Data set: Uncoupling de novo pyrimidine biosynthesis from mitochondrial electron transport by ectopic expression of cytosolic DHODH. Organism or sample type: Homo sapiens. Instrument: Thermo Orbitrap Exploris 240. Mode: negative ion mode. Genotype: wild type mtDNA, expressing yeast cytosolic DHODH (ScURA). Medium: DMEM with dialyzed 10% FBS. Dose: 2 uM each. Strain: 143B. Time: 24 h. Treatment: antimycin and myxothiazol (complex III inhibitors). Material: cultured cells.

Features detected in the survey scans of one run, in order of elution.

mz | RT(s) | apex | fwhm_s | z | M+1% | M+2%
78.959 | 1023 | 3.3e5 | 17 | - | - | -
230.914 | 1023 | 3.2e5 | 48 | - | - | -
252.896 | 1023 | 8.8e4 | 7 | - | - | -
257.240 | 1024 | 1.8e5 | 7 | - | - | -
297.244 | 1025 | 1.6e5 | 20 | - | - | -
586.812 | 1025 | 1.5e5 | 19 | - | - | -
157.087 | 1025 | 1.5e5 | 15 | - | - | -
90.971 | 1026 | 2.7e5 | 19 | - | - | -
410.849 | 1026 | 2.5e5 | 24 | - | - | -
276.911 | 1026 | 1.6e5 | 6 | - | - | -
570.836 | 1027 | 1.7e5 | 26 | - | - | -
94.992 | 1028 | 1.4e5 | 11 | - | - | -
237.134 | 1029 | 1.8e5 | 42 | - | - | -
256.918 | 1029 | 1.5e5 | 33 | - | - | -
71.014 | 1029 | 1.2e5 | 8 | - | - | -
74.993 | 1029 | 1.2e5 | 19 | - | - | -
101.024 | 1029 | 3.3e5 | 29 | - | - | -
117.019 | 1030 | 2.2e5 | 56 | - | - | -
241.217 | 1031 | 1.5e5 | 5 | - | - | -
82.030 | 1031 | 1.4e5 | 10 | - | - | -
196.939 | 1034 | 1.6e6 | 7 | - | - | -
281.249 | 1035 | 2.8e5 | 9 | - | - | -
185.118 | 1035 | 1.5e5 | 8 | - | - | -
101.061 | 1036 | 1.3e6 | 59 | - | - | -
248.887 | 1037 | 9.8e4 | 9 | - | - | -
254.929 | 1038 | 1.7e5 | 25 | - | - | -
396.860 | 1038 | 1.3e5 | 7 | - | - | -
91.022 | 1041 | 7.8e5 | 90 | - | - | -
83.025 | 1041 | 3.1e5 | 7 | - | - | -
74.025 | 1041 | 2.5e5 | 6 | - | - | -
162.960 | 1041 | 1.4e5 | 9 | - | - | -
281.161 | 1042 | 2.1e5 | 40 | - | - | -
109.041 | 1043 | 1.5e5 | 9 | - | - | -
122.968 | 1043 | 1.3e5 | 12 | - | - | -
226.864 | 1044 | 3.8e5 | 21 | - | - | -
270.907 | 1044 | 1.4e5 | 15 | - | - | -
166.994 | 1044 | 1.1e5 | 24 | - | - | -
116.929 | 1045 | 6.1e5 | 5 | - | - | -
410.849 | 1045 | 1.7e5 | 16 | - | - | -
156.946 | 1046 | 6.7e5 | 15 | - | - | -
87.045 | 1046 | 2.2e5 | 12 | - | - | -
157.123 | 1046 | 1.7e5 | 26 | - | - | -
235.121 | 1048 | 4.2e5 | 14 | - | - | -
221.155 | 1048 | 2.0e5 | 31 | - | - | -
61.000 | 1049 | 6.4e5 | 8 | - | - | -
86.975 | 1053 | 2.2e5 | 9 | - | - | -
143.071 | 1053 | 1.3e5 | 11 | - | - | -
78.959 | 1054 | 2.1e5 | 25 | - | - | -
60.990 | 1055 | 5.9e5 | 9 | - | - | -
614.812 | 1055 | 1.5e5 | 12 | - | - | -
84.009 | 1056 | 1.9e5 | 27 | - | - | -
162.960 | 1057 | 2.9e5 | 8 | - | - | -
526.884 | 1057 | 2.2e5 | 5 | - | - | -
438.848 | 1057 | 2.2e5 | 19 | - | - | -
212.913 | 1057 | 1.6e5 | 42 | - | - | -
85.030 | 1057 | 1.5e5 | 26 | - | - | -
61.000 | 1058 | 7.8e5 | 7 | - | - | -
60.986 | 1058 | 4.6e5 | 13 | - | - | -
98.967 | 1058 | 2.0e5 | 11 | - | - | -
60.976 | 1058 | 1.2e5 | 9 | - | - | -
60.981 | 1059 | 2.5e5 | 8 | - | - | -
157.123 | 1059 | 1.7e5 | 17 | - | - | -
281.249 | 1059 | 1.3e5 | 6 | - | - | -
258.913 | 1060 | 5.5e5 | 75 | - | - | -
224.166 | 1060 | 1.2e5 | 15 | - | - | -
94.993 | 1060 | 2.0e5 | 26 | - | - | -
60.986 | 1061 | 4.4e5 | 11 | - | - | -
94.981 | 1062 | 6.9e5 | 43 | - | - | -
294.915 | 1062 | 2.0e5 | 11 | - | - | -
241.217 | 1062 | 1.2e5 | 8 | - | - | -
116.929 | 1063 | 1.3e6 | 4 | - | - | -
194.906 | 1063 | 9.5e5 | 5 | - | - | -
297.244 | 1063 | 2.0e5 | 11 | - | - | -
140.978 | 1063 | 1.4e5 | 11 | - | - | -
60.991 | 1064 | 6.8e5 | 12 | - | - | -
269.212 | 1065 | 3.9e5 | 12 | - | - | -
84.009 | 1067 | 2.5e5 | 61 | - | - | -
60.986 | 1069 | 6.7e5 | 10 | - | - | -
61.004 | 1069 | 2.1e5 | 6 | - | - | -
237.134 | 1069 | 1.7e5 | 10 | - | - | -
226.863 | 1070 | 4.4e5 | 23 | - | - | -
218.921 | 1071 | 3.0e5 | 63 | - | - | -
171.103 | 1071 | 2.7e5 | 69 | - | - | -
61.005 | 1071 | 1.8e5 | 23 | - | - | -
253.217 | 1072 | 2.2e5 | 58 | - | - | -
364.877 | 1072 | 2.0e5 | 10 | - | - | -
102.056 | 1073 | 1.1e5 | 8 | - | - | -
82.030 | 1074 | 1.9e5 | 30 | - | - | -
116.929 | 1075 | 1.3e6 | 4 | - | - | -
184.961 | 1075 | 1.6e5 | 10 | - | - | -
188.939 | 1076 | 2.1e5 | 6 | - | - | -
199.000 | 1076 | 1.3e5 | 9 | - | - | -
131.071 | 1076 | 1.1e5 | 7 | - | - | -
241.217 | 1077 | 1.6e5 | 8 | - | - | -
87.009 | 1078 | 2.1e5 | 27 | - | - | -
237.134 | 1078 | 1.6e5 | 8 | - | - | -
98.967 | 1078 | 1.1e5 | 9 | - | - | -
61.000 | 1080 | 7.1e5 | 8 | - | - | -
116.929 | 1082 | 8.5e5 | 7 | - | - | -
281.249 | 1082 | 2.4e5 | 26 | - | - | -
255.237 | 1082 | 2.0e5 | 27 | - | - | -
294.903 | 1082 | 1.7e5 | 8 | - | - | -
257.240 | 1083 | 2.3e5 | 22 | - | - | -
184.968 | 1084 | 1.6e5 | 12 | - | - | -
60.986 | 1085 | 5.6e5 | 14 | - | - | -
205.160 | 1085 | 4.8e5 | 16 | - | - | -
60.975 | 1085 | 1.2e5 | 11 | - | - | -
94.993 | 1087 | 1.8e5 | 7 | - | - | -
206.950 | 1088 | 2.6e5 | 10 | - | - | -
61.004 | 1090 | 1.5e5 | 8 | - | - | -
85.030 | 1090 | 1.5e5 | 14 | - | - | -
102.056 | 1091 | 1.8e5 | 15 | - | - | -
400.867 | 1092 | 1.2e5 | 11 | - | - | -
60.986 | 1093 | 7.0e5 | 7 | - | - | -
60.999 | 1093 | 5.4e5 | 6 | - | - | -
61.006 | 1093 | 2.1e5 | 10 | - | - | -
60.981 | 1093 | 1.9e5 | 10 | - | - | -
80.965 | 1094 | 3.9e5 | 11 | - | - | -
156.946 | 1094 | 2.7e5 | 18 | - | - | -
74.025 | 1094 | 1.8e5 | 9 | - | - | -
60.981 | 1095 | 2.5e5 | 23 | - | - | -
194.906 | 1095 | 1.8e5 | 7 | - | - | -
61.000 | 1095 | 5.7e5 | 21 | - | - | -
101.024 | 1095 | 2.1e5 | 10 | - | - | -
89.043 | 1095 | 1.8e5 | 16 | - | - | -
90.971 | 1096 | 2.3e5 | 8 | - | - | -
226.863 | 1097 | 4.9e5 | 10 | - | - | -
117.019 | 1097 | 2.2e5 | 19 | - | - | -
163.062 | 1098 | 3.2e5 | 45 | - | - | -
237.134 | 1099 | 2.1e5 | 27 | - | - | -
75.009 | 1102 | 4.3e5 | 93 | - | - | -
146.966 | 1102 | 2.0e5 | 13 | - | - | -
60.986 | 1103 | 6.6e5 | 8 | - | - | -
61.000 | 1103 | 5.1e5 | 7 | - | - | -
224.166 | 1103 | 2.6e5 | 69 | - | - | -
184.968 | 1103 | 1.9e5 | 17 | - | - | -
255.237 | 1105 | 1.8e5 | 11 | - | - | -
281.161 | 1106 | 1.9e5 | 13 | - | - | -
244.906 | 1108 | 2.2e5 | 19 | - | - | -
78.959 | 1108 | 1.8e5 | 7 | - | - | -
377.982 | 1108 | 1.6e5 | 7 | - | - | -
101.024 | 1109 | 1.7e5 | 7 | - | - | -
196.939 | 1110 | 5.5e5 | 6 | - | - | -
116.929 | 1111 | 6.3e5 | 3 | - | - | -
115.040 | 1111 | 2.9e5 | 18 | - | - | -
98.967 | 1111 | 1.7e5 | 32 | - | - | -
115.076 | 1111 | 1.5e5 | 9 | - | - | -
185.118 | 1112 | 1.7e5 | 8 | - | - | -
94.981 | 1113 | 6.1e5 | 36 | - | - | -
310.878 | 1115 | 1.5e5 | 12 | - | - | -
162.960 | 1117 | 5.1e5 | 34 | - | - | -
196.938 | 1117 | 4.7e5 | 5 | - | - | -
184.961 | 1117 | 2.8e5 | 23 | - | - | -
204.913 | 1117 | 1.6e5 | 9 | - | - | -
166.994 | 1117 | 1.2e5 | 10 | - | - | -
91.022 | 1119 | 5.8e5 | 22 | - | - | -
312.914 | 1119 | 2.3e5 | 15 | - | - | -
85.030 | 1122 | 2.0e5 | 24 | - | - | -
196.939 | 1123 | 4.6e5 | 14 | - | - | -
206.950 | 1123 | 2.9e5 | 9 | - | - | -
140.978 | 1123 | 2.3e5 | 28 | - | - | -
184.968 | 1123 | 2.3e5 | 7 | - | - | -
297.244 | 1123 | 2.1e5 | 10 | - | - | -
221.155 | 1123 | 1.7e5 | 17 | - | - | -
117.019 | 1125 | 2.3e5 | 7 | - | - | -
157.123 | 1126 | 2.1e5 | 24 | - | - | -
257.240 | 1126 | 1.7e5 | 38 | - | - | -
206.047 | 1127 | 2.3e5 | 20 | - | - | -
174.957 | 1128 | 6.4e5 | 12 | - | - | -
61.005 | 1129 | 1.8e5 | 15 | - | - | -
184.961 | 1130 | 2.6e5 | 20 | - | - | -
226.865 | 1132 | 3.8e5 | 12 | - | - | -
117.019 | 1134 | 2.9e5 | 17 | - | - | -
185.112 | 1134 | 1.3e5 | 10 | - | - | -
312.914 | 1135 | 1.9e5 | 9 | - | - | -
205.160 | 1136 | 1.9e5 | 4 | - | - | -
140.978 | 1137 | 2.6e5 | 13 | - | - | -
98.967 | 1139 | 1.2e5 | 14 | - | - | -
171.103 | 1140 | 2.4e5 | 19 | - | - | -
224.916 | 1141 | 2.3e5 | 14 | - | - | -
253.217 | 1141 | 1.7e5 | 12 | - | - | -
297.244 | 1142 | 2.5e5 | 11 | - | - | -
169.098 | 1143 | 1.5e5 | 12 | - | - | -
206.950 | 1144 | 2.3e5 | 37 | - | - | -
157.123 | 1144 | 1.9e5 | 20 | - | - | -
87.045 | 1144 | 1.8e5 | 6 | - | - | -
257.240 | 1144 | 1.8e5 | 10 | - | - | -
244.906 | 1145 | 2.1e5 | 59 | - | - | -
255.237 | 1145 | 1.8e5 | 6 | - | - | -
101.024 | 1146 | 2.3e5 | 37 | - | - | -
290.029 | 1146 | 2.3e5 | 9 | - | - | -
350.869 | 1146 | 2.2e5 | 13 | - | - | -
146.966 | 1146 | 2.1e5 | 42 | - | - | -
60.969 | 1146 | 1.9e5 | 6 | - | - | -
310.878 | 1148 | 2.1e5 | 23 | - | - | -
226.864 | 1150 | 4.2e5 | 11 | - | - | -
80.012 | 1150 | 1.9e5 | 20 | - | - | -
228.932 | 1151 | 9.0e5 | 161 | - | - | -
312.011 | 1151 | 2.4e5 | 51 | - | - | -
87.009 | 1151 | 1.6e5 | 6 | - | - | -
131.071 | 1152 | 1.6e5 | 17 | - | - | -
184.968 | 1153 | 1.8e5 | 18 | - | - | -
312.914 | 1153 | 1.6e5 | 24 | - | - | -
268.924 | 1154 | 2.5e5 | 28 | - | - | -
85.030 | 1154 | 1.9e5 | 30 | - | - | -
182.964 | 1155 | 5.5e5 | 113 | - | - | -
162.960 | 1155 | 5.4e5 | 52 | - | - | -
226.862 | 1155 | 5.4e5 | 24 | - | - | -
98.967 | 1155 | 2.0e5 | 11 | - | - | -
334.896 | 1158 | 4.3e5 | 18 | - | - | -
294.904 | 1158 | 3.3e5 | 12 | - | - | -
184.961 | 1158 | 2.5e5 | 16 | - | - | -
205.160 | 1158 | 1.4e5 | 6 | - | - | -
169.098 | 1162 | 1.1e5 | 8 | - | - | -
60.987 | 1163 | 6.3e5 | 10 | - | - | -
281.249 | 1163 | 2.2e5 | 20 | - | - | -
89.043 | 1164 | 1.8e5 | 13 | - | - | -
61.000 | 1166 | 6.5e5 | 9 | - | - | -
84.009 | 1167 | 2.5e5 | 46 | - | - | -
204.913 | 1167 | 2.3e5 | 84 | - | - | -
87.009 | 1168 | 2.0e5 | 14 | - | - | -
241.217 | 1168 | 1.8e5 | 18 | - | - | -
257.240 | 1169 | 1.9e5 | 19 | - | - | -
377.982 | 1169 | 1.4e5 | 5 | - | - | -
310.878 | 1172 | 1.9e5 | 24 | - | - | -
129.056 | 1172 | 1.8e5 | 11 | - | - | -
205.160 | 1174 | 1.8e5 | 29 | - | - | -
115.040 | 1174 | 1.6e5 | 20 | - | - | -
237.134 | 1174 | 1.1e5 | 15 | - | - | -
102.064 | 1176 | 1.5e5 | 16 | - | - | -
255.237 | 1177 | 2.0e5 | 30 | - | - | -
297.244 | 1178 | 1.7e5 | 12 | - | - | -
206.047 | 1179 | 2.3e5 | 31 | - | - | -
98.967 | 1180 | 2.2e5 | 20 | - | - | -
377.982 | 1180 | 1.4e5 | 7 | - | - | -
400.867 | 1181 | 3.3e5 | 34 | - | - | -
350.869 | 1182 | 2.4e5 | 15 | - | - | -
128.997 | 1182 | 1.5e5 | 21 | - | - | -
290.029 | 1182 | 1.4e5 | 14 | - | - | -
226.864 | 1184 | 4.6e5 | 37 | - | - | -
85.029 | 1184 | 1.9e5 | 6 | - | - | -
221.155 | 1185 | 1.4e5 | 11 | - | - | -
115.076 | 1186 | 2.3e5 | 9 | - | - | -
238.128 | 1186 | 1.6e5 | 18 | - | - | -
244.906 | 1188 | 2.6e5 | 18 | - | - | -
87.009 | 1188 | 1.8e5 | 11 | - | - | -
310.878 | 1189 | 1.7e5 | 5 | - | - | -
61.000 | 1191 | 6.6e5 | 7 | - | - | -
184.961 | 1191 | 1.9e5 | 13 | - | - | -
184.968 | 1192 | 2.4e5 | 12 | - | - | -
166.994 | 1192 | 1.3e5 | 11 | - | - | -
117.019 | 1193 | 2.0e5 | 26 | - | - | -
60.975 | 1193 | 1.4e5 | 12 | - | - | -
61.001 | 1193 | 5.5e5 | 13 | - | - | -
281.249 | 1193 | 2.3e5 | 34 | - | - | -
61.004 | 1193 | 2.1e5 | 17 | - | - | -
60.986 | 1194 | 6.8e5 | 6 | - | - | -
80.012 | 1195 | 2.2e5 | 27 | - | - | -
312.914 | 1195 | 2.1e5 | 20 | - | - | -
169.098 | 1195 | 1.8e5 | 29 | - | - | -
143.108 | 1196 | 1.7e5 | 7 | - | - | -
60.999 | 1199 | 5.7e5 | 8 | - | - | -
199.170 | 1200 | 3.5e5 | 34 | - | - | -
60.999 | 1205 | 6.6e5 | 10 | - | - | -
253.217 | 1205 | 1.8e5 | 7 | - | - | -
85.030 | 1206 | 2.7e5 | 23 | - | - | -
171.103 | 1207 | 2.7e5 | 45 | - | - | -
310.878 | 1207 | 1.8e5 | 5 | - | - | -
166.994 | 1207 | 1.6e5 | 18 | - | - | -
237.134 | 1207 | 1.4e5 | 10 | - | - | -
128.997 | 1208 | 1.6e5 | 8 | - | - | -
206.047 | 1209 | 2.5e5 | 8 | - | - | -
87.009 | 1209 | 2.0e5 | 7 | - | - | -
312.914 | 1209 | 1.8e5 | 7 | - | - | -
224.166 | 1209 | 1.4e5 | 8 | - | - | -
325.184 | 1210 | 2.1e5 | 22 | - | - | -
257.240 | 1210 | 2.0e5 | 13 | - | - | -
96.009 | 1210 | 1.6e5 | 20 | - | - | -
60.999 | 1211 | 6.3e5 | 7 | - | - | -
339.199 | 1211 | 1.4e5 | 6 | - | - | -
87.045 | 1212 | 1.9e5 | 16 | - | - | -
641.090 | 1212 | 1.5e5 | 8 | - | - | -
60.999 | 1213 | 6.6e5 | 16 | - | - | -
377.982 | 1213 | 1.2e5 | 7 | - | - | -
140.978 | 1214 | 2.4e5 | 77 | - | - | -
60.995 | 1217 | 7.7e5 | 12 | - | - | -
297.244 | 1217 | 2.0e5 | 24 | - | - | -
61.005 | 1217 | 1.7e5 | 11 | - | - | -
60.990 | 1218 | 8.8e5 | 12 | - | - | -
244.906 | 1218 | 3.1e5 | 15 | - | - | -
117.019 | 1218 | 2.1e5 | 23 | - | - | -
60.981 | 1218 | 1.6e5 | 17 | - | - | -
238.128 | 1222 | 1.4e5 | 11 | - | - | -
60.999 | 1223 | 5.5e5 | 9 | - | - | -
87.045 | 1224 | 2.1e5 | 12 | - | - | -
206.047 | 1225 | 2.4e5 | 31 | - | - | -
241.217 | 1225 | 2.1e5 | 9 | - | - | -
311.169 | 1227 | 2.3e5 | 16 | - | - | -
310.878 | 1228 | 1.7e5 | 24 | - | - | -
257.240 | 1228 | 1.5e5 | 7 | - | - | -
60.991 | 1229 | 1.2e6 | 4 | - | - | -
61.000 | 1229 | 8.1e5 | 4 | - | - | -
169.098 | 1229 | 2.1e5 | 19 | - | - | -
165.041 | 1229 | 1.6e5 | 12 | - | - | -
299.026 | 1229 | 1.4e5 | 10 | - | - | -
255.237 | 1229 | 1.4e5 | 7 | - | - | -
128.997 | 1231 | 1.6e5 | 15 | - | - | -
281.249 | 1232 | 2.0e5 | 30 | - | - | -
293.176 | 1233 | 3.2e5 | 6 | - | - | -
205.160 | 1234 | 2.1e5 | 13 | - | - | -
268.924 | 1234 | 2.0e5 | 19 | - | - | -
221.155 | 1235 | 1.4e5 | 10 | - | - | -
115.040 | 1236 | 1.9e5 | 31 | - | - | -
80.012 | 1236 | 1.4e5 | 19 | - | - | -
226.864 | 1238 | 4.5e5 | 17 | - | - | -
85.030 | 1238 | 2.3e5 | 23 | - | - | -
115.076 | 1238 | 1.4e5 | 5 | - | - | -
131.071 | 1239 | 1.4e5 | 9 | - | - | -
311.169 | 1240 | 1.9e5 | 8 | - | - | -
60.009 | 1241 | 2.1e5 | 46 | - | - | -
290.029 | 1242 | 1.7e5 | 5 | - | - | -
199.000 | 1244 | 1.6e5 | 15 | - | - | -
89.043 | 1244 | 1.6e5 | 12 | - | - | -
257.240 | 1245 | 1.7e5 | 14 | - | - | -
84.009 | 1246 | 2.3e5 | 10 | - | - | -
224.166 | 1247 | 1.5e5 | 9 | - | - | -
400.867 | 1248 | 2.4e5 | 20 | - | - | -
117.019 | 1248 | 2.3e5 | 9 | - | - | -
128.997 | 1248 | 1.6e5 | 22 | - | - | -
312.914 | 1250 | 2.2e5 | 8 | - | - | -
101.024 | 1252 | 2.0e5 | 25 | - | - | -
311.169 | 1253 | 2.1e5 | 18 | - | - | -
253.217 | 1253 | 1.8e5 | 21 | - | - | -
184.968 | 1256 | 1.4e5 | 13 | - | - | -
169.098 | 1257 | 1.5e5 | 9 | - | - | -
140.978 | 1258 | 2.4e5 | 15 | - | - | -
87.009 | 1258 | 1.4e5 | 10 | - | - | -
297.244 | 1258 | 1.3e5 | 6 | - | - | -
115.040 | 1260 | 2.8e5 | 15 | - | - | -
206.950 | 1261 | 2.9e5 | 15 | - | - | -
85.030 | 1261 | 2.0e5 | 28 | - | - | -
61.000 | 1262 | 6.8e5 | 6 | - | - | -
310.878 | 1262 | 1.5e5 | 7 | - | - | -
80.012 | 1263 | 1.8e5 | 15 | - | - | -
98.967 | 1264 | 1.9e5 | 29 | - | - | -
165.041 | 1264 | 1.8e5 | 19 | - | - | -
60.976 | 1265 | 1.4e5 | 10 | - | - | -
257.240 | 1265 | 2.0e5 | 18 | - | - | -
281.249 | 1266 | 2.3e5 | 25 | - | - | -
87.009 | 1266 | 2.2e5 | 23 | - | - | -
166.994 | 1266 | 1.5e5 | 26 | - | - | -
241.217 | 1267 | 1.6e5 | 16 | - | - | -
184.968 | 1268 | 2.4e5 | 13 | - | - | -
400.867 | 1268 | 2.0e5 | 12 | - | - | -
60.986 | 1269 | 6.2e5 | 16 | - | - | -
101.024 | 1269 | 2.0e5 | 20 | - | - | -
311.169 | 1271 | 1.5e5 | 6 | - | - | -
102.064 | 1272 | 1.1e5 | 10 | - | - | -
61.000 | 1273 | 6.0e5 | 12 | - | - | -
117.019 | 1273 | 2.2e5 | 29 | - | - | -
87.045 | 1273 | 1.7e5 | 19 | - | - | -
244.906 | 1274 | 2.0e5 | 6 | - | - | -
224.166 | 1275 | 1.7e5 | 16 | - | - | -
60.986 | 1277 | 6.6e5 | 6 | - | - | -
60.996 | 1277 | 5.4e5 | 14 | - | - | -
61.999 | 1278 | 1.6e5 | 8 | - | - | -
204.913 | 1279 | 1.7e5 | 14 | - | - | -
128.997 | 1279 | 1.7e5 | 41 | - | - | -
61.008 | 1280 | 2.1e5 | 11 | - | - | -
325.184 | 1280 | 1.5e5 | 9 | - | - | -
268.924 | 1280 | 1.5e5 | 16 | - | - | -
297.244 | 1281 | 1.6e5 | 9 | - | - | -
115.040 | 1282 | 2.6e5 | 11 | - | - | -
80.012 | 1282 | 1.9e5 | 10 | - | - | -
235.121 | 1283 | 3.0e5 | 28 | - | - | -
115.076 | 1283 | 1.8e5 | 12 | - | - | -
205.160 | 1284 | 2.7e5 | 31 | - | - | -
60.986 | 1285 | 5.8e5 | 5 | - | - | -
339.199 | 1286 | 1.5e5 | 11 | - | - | -
400.867 | 1287 | 1.9e5 | 7 | - | - | -
226.863 | 1288 | 5.2e5 | 70 | - | - | -
244.906 | 1288 | 2.0e5 | 10 | - | - | -
257.240 | 1289 | 1.9e5 | 17 | - | - | -
290.029 | 1289 | 1.7e5 | 24 | - | - | -
60.977 | 1289 | 1.3e5 | 11 | - | - | -
89.043 | 1292 | 2.0e5 | 15 | - | - | -
140.978 | 1292 | 1.9e5 | 12 | - | - | -
60.009 | 1293 | 3.0e5 | 57 | - | - | -
171.103 | 1293 | 2.3e5 | 33 | - | - | -
184.961 | 1294 | 2.4e5 | 99 | - | - | -
253.217 | 1294 | 1.9e5 | 14 | - | - | -
60.999 | 1297 | 5.7e5 | 7 | - | - | -
101.024 | 1297 | 2.2e5 | 15 | - | - | -
102.064 | 1298 | 1.5e5 | 12 | - | - | -
290.029 | 1298 | 2.0e5 | 4 | - | - | -
60.999 | 1299 | 5.2e5 | 12 | - | - | -
169.098 | 1299 | 2.3e5 | 39 | - | - | -
89.043 | 1305 | 2.3e5 | 12 | - | - | -
206.950 | 1306 | 2.6e5 | 15 | - | - | -
116.929 | 1306 | 1.5e5 | 12 | - | - | -
